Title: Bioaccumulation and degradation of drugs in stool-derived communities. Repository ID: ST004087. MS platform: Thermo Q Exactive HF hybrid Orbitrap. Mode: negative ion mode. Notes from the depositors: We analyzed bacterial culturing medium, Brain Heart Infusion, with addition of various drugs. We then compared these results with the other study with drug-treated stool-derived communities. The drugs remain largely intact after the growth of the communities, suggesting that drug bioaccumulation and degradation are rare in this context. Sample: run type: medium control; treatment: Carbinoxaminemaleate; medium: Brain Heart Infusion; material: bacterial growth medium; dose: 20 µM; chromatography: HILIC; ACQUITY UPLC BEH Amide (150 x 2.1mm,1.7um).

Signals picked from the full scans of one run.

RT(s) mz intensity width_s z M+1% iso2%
149 177.040 5.2e5 2 - - -
149 201.957 4.5e5 2 - - -
149 117.928 3.9e5 3 - - -
149 284.162 3.4e5 3 - - -
149 363.178 3.1e5 3 - - -
149 236.093 3.1e5 2 - - -
149 174.077 3.0e5 3 - - -
149 333.131 2.7e5 3 - - -
149 144.077 2.6e5 3 - - -
149 470.262 2.0e5 3 - - -
149 409.246 2.0e5 4 - - -
149 314.136 1.9e5 4 - - -
149 114.933 1.9e5 3 - - -
149 358.199 1.7e5 3 - - -
149 245.043 1.4e5 2 - - -
149 373.209 1.3e5 4 - - -
149 221.093 1.5e6 3 1 16 -
149 393.188 9.9e5 4 1 13 -
149 401.157 5.4e5 2 - - -
149 297.070 4.3e5 1 - - -
149 88.039 3.8e5 2 - - -
149 134.046 3.7e5 3 - - -
149 131.045 2.4e5 2 - - -
149 224.067 2.3e5 2 - - -
149 488.273 2.2e5 2 - - -
149 444.247 2.2e5 3 - - -
149 657.327 1.8e5 3 - - -
149 141.066 1.7e5 2 - - -
149 260.104 1.7e5 3 - - -
149 226.065 4.9e5 2 1 22 -
149 396.033 3.7e5 2 - - -
149 252.099 3.0e5 2 - - -
149 85.029 2.2e5 5 - - -
149 174.926 2.1e5 3 - - -
150 99.925 7.7e5 3 - - -
150 269.112 7.4e5 4 - - -
150 129.936 7.2e5 2 - - -
150 187.022 5.5e5 4 - - -
150 326.125 3.0e5 4 - - -
150 261.979 2.5e5 2 - - -
150 266.088 2.5e5 2 - - -
150 690.880 5.4e5 3 - - -
150 289.081 2.3e5 3 - - -
151 724.874 1.4e6 3 1 12 -
151 792.861 8.7e5 3 - - -
151 267.060 8.3e5 2 - - -
151 758.867 5.0e5 3 - - -
151 860.849 4.7e5 3 1 13 -
151 622.892 3.5e5 2 - - -
151 826.856 3.4e5 2 - - -
151 523.252 2.8e5 3 1 25 -
151 337.099 2.7e5 3 - - -
151 403.035 1.7e5 2 - - -
151 793.363 1.4e5 2 - - -
151 289.042 1.3e5 2 - - -
151 248.054 1.2e6 2 1 11 -
151 316.042 7.8e5 2 - - -
151 335.048 3.8e5 3 - - -
151 384.029 3.4e5 2 - - -
151 452.017 2.2e5 2 - - -
151 281.112 1.7e5 3 - - -
151 520.004 1.7e5 2 - - -
151 112.648 1.6e5 3 - - -
151 691.381 1.5e5 3 - - -
151 184.059 5.4e5 2 - - -
151 102.956 2.6e5 4 - - -
151 725.376 1.8e5 2 2 93 -
151 104.953 1.4e5 3 - - -
151 894.842 1.3e5 3 - - -
151 62.241 1.3e5 3 - - -
151 62.240 1.3e5 3 - - -
152 453.927 3.4e5 4 - - -
152 367.110 1.9e5 3 - - -
152 160.061 1.3e6 4 1 10 -
152 323.084 8.4e5 2 - - -
152 299.123 6.1e5 3 - - -
152 285.107 4.0e5 5 - - -
152 391.071 3.6e5 2 - - -
152 228.049 2.4e5 2 - - -
152 133.923 2.1e5 4 - - -
152 215.997 2.0e5 3 - - -
152 543.169 1.9e5 2 - - -
152 353.094 1.9e5 2 - - -
152 84.990 1.8e5 4 - - -
152 360.128 1.8e5 3 - - -
153 132.923 1.5e6 5 - - -
153 116.920 1.1e6 4 - - -
153 101.933 9.2e5 4 - - -
153 145.923 5.0e5 7 - - -
153 98.938 4.6e5 5 - - -
153 113.925 4.5e5 5 - - -
153 671.936 3.8e5 2 - - -
153 142.928 3.2e5 4 - - -
153 102.931 2.3e5 2 - - -
153 117.918 2.3e5 6 - - -
153 400.220 2.2e5 3 - - -
153 495.190 2.0e5 2 - - -
153 156.077 1.8e5 3 - - -
153 172.007 1.4e5 3 - - -
153 399.985 1.0e6 2 1 12 -
153 467.972 7.0e5 2 - - -
153 535.960 5.9e5 2 - - -
153 603.948 5.0e5 2 - - -
153 475.181 4.5e5 3 1 26 -
153 739.924 2.9e5 2 - - -
153 129.936 2.4e5 5 - - -
154 227.077 1.2e6 2 - - -
154 473.208 6.8e5 4 1 24 -
154 173.926 6.5e5 4 - - -
154 223.083 4.5e5 4 - - -
154 201.981 4.1e5 2 - - -
154 370.162 3.6e5 4 - - -
154 297.070 2.4e5 4 - - -
154 373.006 1.3e5 2 - - -
154 553.231 1.3e5 5 - - -
154 506.237 1.5e6 3 1 31 -
154 219.081 1.4e6 3 - - -
154 381.188 7.8e5 2 - - -
154 356.146 7.5e5 4 1 16 -
154 499.205 7.0e5 2 1 23 -
154 185.056 6.7e5 3 - - -
154 399.144 5.4e5 2 - - -
154 316.188 5.2e5 4 - - -
154 358.198 4.6e5 2 - - -
154 272.162 4.6e5 3 - - -
154 569.258 3.3e5 3 - - -
154 338.134 3.1e5 2 - - -
154 305.018 3.1e5 2 - - -
154 483.022 2.9e5 2 - - -
154 512.273 2.8e5 2 - - -
154 95.013 2.4e5 3 - - -
154 270.146 2.1e5 3 - - -
154 574.225 1.7e5 2 - - -
154 342.131 1.7e5 2 - - -
154 326.135 1.6e5 4 - - -
154 256.094 1.5e5 2 - - -
154 521.187 1.4e5 3 - - -
154 299.098 1.3e6 2 - - -
154 284.162 1.1e6 2 - - -
154 124.007 9.6e5 2 - - -
154 411.199 9.3e5 2 - - -
154 602.284 7.4e5 3 - - -
154 170.045 6.3e5 2 - - -
154 347.047 5.7e5 3 - - -
154 201.051 4.3e5 3 - - -
154 127.628 4.2e5 2 - - -
154 128.443 4.2e5 2 - - -
154 202.108 4.1e5 2 - - -
154 415.035 4.0e5 2 - - -
154 256.044 3.8e5 1 - - -
154 341.183 2.7e5 3 - - -
154 171.040 2.3e5 2 - - -
155 77.024 1.1e6 2 - - -
155 346.162 1.0e6 2 - - -
155 338.110 1.0e6 2 - - -
155 77.026 1.0e6 2 - - -
155 129.032 9.7e5 2 - - -
155 132.029 7.5e5 2 - - -
155 144.029 7.4e5 3 - - -
155 332.183 6.5e5 3 - - -
155 176.056 4.8e5 1 - - -
155 329.109 4.5e5 1 - - -
155 114.055 3.7e5 4 - - -
155 262.093 3.7e5 2 - - -
155 369.214 3.6e5 2 - - -
155 326.109 3.4e5 2 - - -
155 218.067 3.1e5 2 - - -
155 144.066 2.8e5 26 - - -
155 327.131 2.7e5 2 - - -
155 421.183 2.2e5 2 - - -
155 125.024 2.1e5 2 - - -
155 217.083 2.1e5 2 - - -
155 175.024 1.5e6 2 - - -
155 251.104 1.5e6 2 - - -
155 293.115 1.5e6 2 - - -
155 188.056 1.3e6 1 - - -
155 344.183 1.3e6 3 - - -
155 385.209 1.2e6 2 - - -
155 115.003 1.1e6 2 - - -
155 279.099 1.1e6 2 - - -
155 216.051 1.0e6 1 - - -
155 131.034 9.8e5 4 - - -
155 217.029 9.4e5 2 - - -
155 249.091 8.9e5 3 - - -
155 204.051 6.2e5 2 - - -
155 264.110 4.3e5 3 - - -
155 371.266 4.1e5 2 - - -
155 357.215 3.9e5 2 - - -
155 117.928 3.7e5 2 - - -
155 416.132 3.3e5 2 - - -
155 393.188 2.7e5 4 - - -
155 314.172 2.2e5 7 - - -
155 352.151 2.2e5 4 - - -
155 415.220 2.2e5 3 - - -
155 242.028 1.9e5 3 - - -
155 114.933 1.8e5 4 - - -
156 177.040 1.4e6 4 - - -
156 129.018 1.3e6 2 - - -
156 85.028 1.2e6 2 - - -
156 440.251 1.1e6 2 - - -
156 354.131 9.8e5 2 - - -
156 583.311 7.6e5 2 - - -
156 191.763 6.7e5 2 - - -
156 190.279 6.2e5 2 - - -
156 470.190 5.3e5 2 - - -
156 275.089 4.8e5 2 - - -
156 259.007 4.1e5 2 - - -
156 439.220 3.7e5 2 - - -
156 213.001 3.0e5 2 - - -
156 325.065 2.5e5 2 - - -
156 118.462 1.7e5 4 - - -
156 666.347 1.2e6 2 1 34 -
156 301.152 9.2e5 3 - - -
156 406.183 2.7e5 6 - - -
156 343.199 2.4e5 4 - - -
156 188.092 1.1e6 4 - - -
156 640.331 1.1e6 2 1 34 -
156 205.065 8.0e5 2 - - -
156 353.157 6.8e5 2 - - -
156 228.062 5.5e5 2 - - -
156 435.200 5.2e5 2 - - -
156 132.066 4.7e5 1 - - -
156 335.146 4.0e5 2 - - -
156 445.231 2.7e5 3 - - -
157 447.192 1.0e6 2 1 21 -
157 302.172 7.7e5 2 - - -
157 774.333 5.7e5 2 1 51 -
157 704.310 5.4e5 2 - - -
157 292.131 4.4e5 2 - - -
157 159.040 4.1e5 2 - - -
157 104.034 3.5e5 3 - - -
157 241.081 3.3e5 2 - - -
157 129.103 3.1e5 4 - - -
157 327.118 2.4e5 2 - - -
157 469.205 1.8e5 2 - - -
157 576.235 7.7e5 2 - - -
157 286.105 3.6e5 4 - - -
157 283.055 3.0e5 2 - - -
157 153.066 2.5e5 2 - - -
157 245.078 2.4e5 3 - - -
157 333.973 2.1e5 1 - - -
157 473.153 1.9e5 2 - - -
157 60.766 1.8e5 2 - - -
157 385.257 1.7e5 2 - - -
157 233.078 1.7e5 2 - - -
158 431.142 9.2e5 2 - - -
158 475.205 5.3e5 2 - - -
158 351.105 4.9e5 2 - - -
158 261.073 4.6e5 2 - - -
158 329.060 3.6e5 2 - - -
158 407.167 3.5e5 2 - - -
158 314.993 2.6e5 2 - - -
158 64.783 2.5e5 2 - - -
158 373.123 2.4e5 2 - - -
158 185.006 2.3e5 3 - - -
158 64.782 2.2e5 3 - - -
158 171.077 1.8e5 2 - - -
158 359.055 1.6e5 2 - - -
158 124.040 1.5e5 12 - - -
158 287.087 1.5e5 2 - - -
158 275.071 5.8e5 3 - - -
158 854.429 4.0e5 2 - - -
158 433.194 3.5e5 2 - - -
158 250.094 3.3e5 5 - - -
158 289.160 2.1e5 2 - - -
158 327.131 1.9e5 3 - - -
158 327.168 1.7e5 2 - - -
158 402.150 1.4e5 2 - - -
158 331.113 5.8e5 4 - - -
158 277.123 2.6e5 2 - - -
158 576.271 2.4e5 2 - - -
158 365.157 1.8e5 4 - - -
158 474.221 1.8e5 2 - - -
158 218.116 1.4e5 2 - - -
159 395.131 7.5e5 3 - - -
159 355.199 7.0e5 3 - - -
159 242.126 5.0e5 2 - - -
159 435.246 4.6e5 2 - - -
159 353.048 3.1e5 3 - - -
159 463.187 1.5e5 2 - - -
159 235.076 1.4e6 3 - - -
159 315.093 9.2e5 3 - - -
159 436.158 8.8e5 2 - - -
159 191.003 6.1e5 6 - - -
159 439.194 3.2e5 2 - - -
159 202.072 2.8e5 3 - - -
159 202.035 2.5e5 4 - - -
159 372.139 2.3e5 2 - - -
159 468.220 2.2e5 4 - - -
160 412.220 1.4e6 4 1 22 -
160 438.210 1.3e6 2 - - -
160 156.066 1.1e6 3 - - -
160 281.114 1.1e6 2 - - -
160 209.066 9.7e5 4 - - -
160 329.183 8.0e5 2 - - -
160 187.941 7.8e5 7 - - -
160 354.141 7.3e5 2 - - -
160 383.167 6.5e5 2 - - -
160 175.024 5.1e5 3 - - -
160 171.040 4.2e5 2 - - -
160 179.731 3.8e5 2 - - -
160 454.205 3.5e5 3 - - -
160 89.780 3.3e5 2 - - -
160 218.103 3.0e5 2 - - -
160 163.024 3.0e5 3 - - -
160 275.089 2.9e5 3 - - -
160 245.042 2.7e5 3 - - -
160 367.105 2.7e5 2 - - -
160 310.097 2.6e5 5 - - -
160 245.182 2.5e5 2 - - -
160 526.253 2.5e5 2 - - -
160 545.237 2.4e5 2 - - -
160 207.051 2.4e5 4 - - -
160 219.051 2.4e5 2 - - -
160 401.205 2.2e5 7 - - -
160 276.073 2.0e5 4 - - -
160 132.986 1.9e5 3 - - -
160 371.194 1.9e5 3 - - -
160 473.225 1.8e5 4 - - -
160 142.050 1.6e5 12 - - -
160 341.183 1.6e5 6 - - -
160 278.981 1.5e6 3 - - -
160 348.124 1.4e6 2 - - -
160 360.178 1.3e6 3 - - -
160 229.046 1.2e6 2 - - -
160 316.115 1.1e6 3 - - -
160 227.104 1.1e6 3 - - -
160 626.298 1.1e6 2 1 28 -
160 410.130 1.0e6 2 - - -
160 196.072 9.9e5 2 - - -
160 330.077 9.8e5 2 - - -
160 470.151 9.5e5 2 - - -
160 85.028 8.3e5 3 - - -
160 387.061 8.0e5 3 - - -
160 458.188 7.6e5 2 - - -
160 130.050 7.1e5 3 - - -
160 265.094 7.0e5 2 - - -
160 262.087 7.0e5 2 - - -
160 332.183 7.0e5 2 - - -
160 131.034 6.7e5 2 - - -
160 522.231 6.5e5 2 - - -
160 284.045 5.9e5 2 - - -
160 424.032 5.0e5 2 - - -
160 431.215 4.6e5 3 - - -
160 314.100 4.4e5 3 - - -
160 375.189 4.2e5 5 - - -
160 144.030 3.7e5 4 - - -
160 410.178 3.5e5 2 - - -
160 245.121 3.4e5 5 - - -
160 333.016 3.2e5 2 - - -
160 89.781 3.1e5 2 - - -
160 243.018 2.9e5 3 - - -
160 61.278 2.8e5 3 - - -
160 111.030 2.7e5 5 - - -
160 389.204 2.3e5 5 - - -
160 133.042 2.3e5 3 - - -
160 261.979 2.2e5 3 - - -
160 486.258 1.8e5 5 - - -
160 113.007 1.8e5 7 - - -
161 504.148 1.5e6 2 - - -
161 278.125 1.5e6 3 - - -
161 424.194 1.4e6 3 1 18 -
161 525.232 1.3e6 2 - - -
161 279.099 1.2e6 3 - - -
161 155.046 8.8e5 3 - - -
161 205.035 6.0e5 7 - - -
161 131.045 6.0e5 1 - - -
161 498.231 5.6e5 2 - - -
161 284.136 5.5e5 3 - - -
161 573.268 5.4e5 3 - - -
161 232.931 5.2e5 3 - - -
161 283.152 4.0e5 2 - - -
161 338.136 3.9e5 3 - - -
161 371.267 3.8e5 5 - - -
161 234.062 3.5e5 3 - - -
161 326.124 3.3e5 2 - - -
161 357.251 3.3e5 3 - - -
161 200.056 3.1e5 2 - - -
161 317.098 3.1e5 3 - - -
161 443.215 3.0e5 4 - - -
161 245.126 3.0e5 3 - - -
161 529.263 2.8e5 2 - - -
161 357.142 2.6e5 3 - - -
161 472.242 2.6e5 7 - - -
161 272.078 2.2e5 3 - - -
161 263.071 1.1e6 2 - - -
161 544.262 9.7e5 2 - - -
161 191.055 9.4e5 2 - - -
161 560.240 7.3e5 3 - - -
161 422.142 4.7e5 2 - - -
161 289.141 4.1e5 3 - - -
161 298.070 3.5e5 2 - - -
161 262.057 2.7e5 4 - - -
161 317.045 2.3e5 5 - - -
161 183.974 1.8e5 2 - - -
161 61.032 1.5e5 3 - - -
161 61.033 1.4e5 2 - - -
161 421.183 1.4e6 3 1 15 -
161 526.216 1.0e6 3 1 27 -
161 358.125 4.7e5 5 - - -
